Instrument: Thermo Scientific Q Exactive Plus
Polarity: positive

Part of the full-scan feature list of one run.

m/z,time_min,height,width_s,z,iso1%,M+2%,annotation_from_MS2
205.0971,4.52,1.3e8,5,1,12,-,
188.0704,4.52,8.1e7,5,1,11,-,
409.1866,4.52,4.5e6,3,1,24,-,
114.0913,4.54,2.8e7,13,-,-,-,
298.1860,4.54,6.3e6,3,1,13,1,
253.1281,4.54,5.2e6,4,1,10,-,
270.1547,4.54,4.6e6,3,1,10,-,
229.1548,4.56,2.9e7,11,1,12,1,
100.0757,4.66,7.7e6,21,-,-,-,
285.1446,4.81,5.5e6,6,1,13,-,
114.0914,4.84,3.4e7,9,-,-,-,
211.1078,4.90,3.1e7,4,1,11,-,C10H15N2O3+
201.1598,4.91,5.8e6,6,1,10,-,
314.1810,4.95,5.0e6,7,1,13,1,
100.0757,4.99,6.9e6,3,-,-,-,
300.2017,5.04,4.5e7,4,1,13,2,C12H26O7 [M+NH4]+
283.1752,5.04,2.4e7,4,1,13,2,
328.2330,5.04,1.4e7,5,1,15,2,
100.0757,5.05,6.9e6,6,-,-,-,
114.0914,5.07,4.2e7,14,-,-,-,
144.0808,5.07,2.6e7,5,-,-,-,
144.0808,5.10,5.6e7,3,1,11,-,
161.1074,5.10,1.4e7,5,1,11,-,
100.0757,5.12,6.5e6,9,-,-,-,
114.0914,5.13,4.5e7,5,-,-,-,
314.1810,5.13,7.6e6,4,1,12,2,
114.0914,5.25,4.7e7,8,1,7,-,
253.1648,5.25,4.5e6,6,1,12,1,
130.1591,5.35,1.1e7,3,1,8,-,
344.2279,5.48,4.7e7,5,1,15,2,
327.2014,5.48,1.3e7,4,1,15,2,
372.2592,5.48,7.0e6,5,1,16,2,
284.1705,5.55,5.6e6,3,1,12,-,
358.2071,5.59,8.6e6,3,1,15,3,
270.1497,5.59,5.1e6,4,1,14,-,
225.1235,5.63,1.7e7,3,1,11,1,
100.0757,5.68,5.4e6,3,-,-,-,
231.1130,5.69,3.7e7,3,1,14,1,
114.0914,5.72,2.1e7,6,-,-,-,
314.2173,5.72,4.5e6,5,1,13,2,
100.0757,5.73,5.1e6,5,-,-,-,
114.0913,5.81,1.9e7,6,-,-,-,
100.0757,5.84,4.9e6,12,-,-,-,
388.2540,5.86,5.1e7,3,1,18,3,C16H34O9 [M+NH4]+
371.2276,5.86,8.8e6,3,1,17,2,
416.2852,5.86,7.0e6,2,1,20,3,
114.0913,5.95,1.8e7,12,-,-,-,
303.1915,5.96,4.7e6,4,1,15,-,
402.2332,5.97,8.0e6,3,1,17,3,
231.1130,6.00,1.2e7,3,1,15,1,Tetrahydroharman-3-carboxylic acid; C13H14N2O2 [M+H]+
328.1966,6.07,9.2e6,4,1,14,2,
100.0757,6.09,4.5e6,18,-,-,-,
432.2802,6.19,4.6e7,3,1,20,4,
415.2536,6.19,7.9e6,3,1,19,3,
240.0867,6.27,5.6e6,4,1,12,-,
446.2594,6.31,7.0e6,4,1,20,4,
242.1023,6.46,1.1e7,4,1,11,1,
476.3063,6.49,4.1e7,4,1,23,4,
372.2228,6.49,1.0e7,4,1,15,3,
459.2798,6.49,7.9e6,3,1,20,4,
114.0913,6.52,1.4e7,16,-,-,-,
490.2857,6.61,5.8e6,3,1,22,4,
520.3321,6.75,3.6e7,4,1,25,5,undecaethylene glycol; C22H46O12 [M+NH4]+
503.3056,6.76,6.8e6,4,1,24,5,
114.0913,6.80,1.3e7,10,-,-,-,
416.2487,6.85,9.9e6,4,1,18,3,
534.3114,6.88,5.3e6,3,1,23,5,
114.0913,6.92,1.3e7,14,-,-,-,
564.3585,7.00,3.0e7,4,1,27,6,dodecaethylene glycol; C24H50O13 [M+NH4]+
547.3317,7.00,6.1e6,4,1,26,6,
114.0913,7.16,1.2e7,16,-,-,-,
460.2749,7.17,9.4e6,3,1,21,4,
608.3845,7.22,2.8e7,4,1,30,6,C26H58NO14+
296.1829,7.22,5.5e6,4,2,29,-,
195.0652,7.28,4.6e6,5,1,10,-,
114.0913,7.41,1.2e7,9,-,-,-,
652.4105,7.42,2.1e7,3,1,31,8,
335.2224,7.42,2.1e7,3,2,32,-,
326.7092,7.42,1.4e7,4,2,31,-,
318.1960,7.42,1.1e7,3,2,31,-,
504.3008,7.45,9.0e6,3,1,24,5,
206.0812,7.47,9.5e6,5,1,12,-,Indolelactic acid; C11H11NO3 [M+H]+
114.0913,7.60,1.1e7,17,-,-,-,
357.2355,7.61,3.1e7,3,2,35,-,
348.7223,7.61,1.9e7,3,2,34,-,
340.2091,7.61,1.2e7,3,2,34,-,
696.4367,7.61,1.1e7,3,1,34,8,
548.3269,7.71,7.9e6,3,1,26,5,
364.2250,7.75,5.8e6,9,2,35,-,
379.2485,7.79,3.7e7,4,2,36,-,
370.7354,7.79,2.0e7,4,2,35,-,
362.2221,7.79,1.2e7,4,2,35,-,
740.4628,7.79,7.4e6,4,1,33,10,
114.0913,7.89,1.1e7,10,-,-,-,
386.2382,7.92,6.2e6,9,2,36,-,
592.3533,7.93,6.4e6,4,1,28,6,
401.2616,7.96,3.5e7,3,2,38,-,
392.7484,7.96,2.1e7,3,2,37,-,
384.2352,7.96,1.2e7,3,2,36,-,
146.0600,7.96,4.9e6,6,1,9,-,
408.2512,8.09,7.6e6,9,2,37,-,
423.2743,8.11,3.6e7,4,2,41,-,
414.7612,8.11,1.9e7,3,2,40,-,
406.2480,8.11,1.1e7,3,2,40,-,
636.3793,8.14,5.9e6,4,1,28,7,
430.2643,8.23,6.7e6,9,2,41,-,
445.2876,8.26,3.3e7,4,2,44,-,
436.7744,8.26,1.8e7,4,2,42,-,
428.2612,8.26,9.2e6,4,2,40,-,
680.4057,8.34,5.3e6,3,1,33,9,
452.2773,8.38,7.4e6,9,2,42,-,
404.1911,8.39,6.3e6,5,1,20,3,
467.3006,8.40,2.9e7,4,2,45,-,
458.7874,8.40,1.7e7,4,2,43,-,
450.2742,8.40,8.5e6,4,2,48,-,
474.2903,8.51,7.0e6,8,2,45,-,
371.2329,8.51,6.9e6,3,2,36,-,
489.3135,8.52,2.9e7,4,2,48,-,
480.8004,8.52,1.5e7,3,2,45,-,
472.2872,8.52,8.2e6,3,2,45,-,
98.9840,8.52,4.5e6,3,-,-,-,
183.0779,8.59,7.6e7,5,1,7,1,
114.0913,8.59,1.1e7,51,-,-,-,
155.0466,8.59,8.8e6,5,1,5,-,
502.8135,8.64,1.2e7,4,2,52,-,
448.2173,8.64,7.7e6,6,1,24,4,
496.3033,8.64,6.8e6,8,2,49,-,
511.3267,8.66,2.6e7,4,2,49,-,
494.3004,8.66,7.1e6,4,2,52,-,
393.2460,8.68,8.4e6,4,2,38,-,
319.1653,8.75,6.4e6,3,1,17,2,
533.3400,8.76,2.6e7,3,2,52,-,
524.8268,8.76,1.1e7,3,2,51,-,
516.3137,8.76,6.6e6,3,2,50,-,
518.3167,8.76,6.0e6,8,2,53,-,
415.2590,8.83,9.6e6,4,2,38,-,
555.3530,8.87,2.0e7,4,2,55,-,
546.8395,8.87,9.6e6,4,2,55,-,
492.2434,8.87,7.3e6,5,1,24,5,
538.3264,8.87,5.6e6,4,2,57,-,
540.3294,8.87,5.6e6,8,2,51,-,
114.0912,8.95,1.1e7,9,-,-,-,
437.2721,8.96,8.9e6,4,2,44,-,
428.7589,8.96,4.5e6,4,2,38,-,
577.3660,8.98,2.1e7,3,2,56,-,
568.8528,8.98,8.1e6,3,2,57,-,
562.3427,8.98,5.2e6,7,2,54,-,
560.3397,8.98,4.7e6,3,2,55,-,
114.0913,9.00,1.0e7,14,-,-,-,
319.1652,9.03,6.7e6,4,1,18,2,
536.2695,9.06,6.6e6,5,1,25,5,C24H42NO12+
599.3790,9.09,1.6e7,4,2,60,-,
590.8658,9.09,6.5e6,4,2,53,-,
584.3558,9.09,4.6e6,7,2,59,-,
459.2851,9.10,8.4e6,3,2,45,-,
450.7718,9.10,4.5e6,3,2,45,-,
621.3923,9.18,1.1e7,3,2,60,-,
255.0651,9.18,8.9e6,4,1,15,2,
420.2730,9.18,6.4e6,5,3,63,-,
612.8792,9.18,5.6e6,3,2,56,-,
481.2982,9.23,8.4e6,4,2,45,-,
580.2957,9.25,5.9e6,5,1,29,7,
434.9482,9.27,1.2e7,4,3,62,-,
643.4050,9.27,8.0e6,4,2,64,-,
503.3110,9.34,8.4e6,4,2,49,-,
449.6236,9.35,1.4e7,4,3,65,-,
665.4181,9.35,5.9e6,4,2,66,-,
438.2727,9.35,5.2e6,4,3,64,-,
443.9481,9.35,4.7e6,4,3,68,-,
624.3216,9.39,5.3e6,5,1,31,7,
464.2988,9.45,1.4e7,3,3,70,-,
458.6233,9.45,5.5e6,4,3,62,-,
452.9478,9.45,5.2e6,4,3,70,-,
687.4310,9.45,4.8e6,3,2,67,-,
525.3238,9.46,8.9e6,4,2,52,-,
591.3166,9.49,1.3e8,5,1,38,8,
114.0912,9.50,1.0e7,22,-,-,-,
478.9744,9.53,1.3e7,4,3,72,-,
467.6234,9.53,6.5e6,4,3,68,-,
473.2989,9.53,6.1e6,4,3,67,-,
461.9480,9.53,4.8e6,4,3,73,-,
547.3371,9.55,7.3e6,4,2,52,-,
668.3479,9.55,5.0e6,6,1,34,9,C30H54NO15+
493.6496,9.61,1.2e7,4,3,75,-,
482.2987,9.61,5.4e6,4,3,69,-,
487.9741,9.61,5.2e6,4,3,69,-,
569.3501,9.66,6.1e6,4,2,55,-,
508.3248,9.67,1.2e7,3,3,74,-,
114.0912,9.67,1.0e7,111,-,-,-,
496.9738,9.67,6.1e6,3,3,73,-,
502.6493,9.67,5.4e6,3,3,74,-,
491.2984,9.67,4.5e6,3,3,68,-,
523.0003,9.74,1.1e7,4,3,80,-,
517.3248,9.74,4.5e6,4,3,79,-,
591.3632,9.75,5.5e6,4,2,58,-,
511.6494,9.75,5.2e6,4,3,75,-,
190.0861,9.77,8.5e6,5,1,12,-,
537.6756,9.81,1.1e7,4,3,80,-,
613.3763,9.85,4.9e6,4,2,62,-,
552.3507,9.88,9.1e6,4,3,83,-,
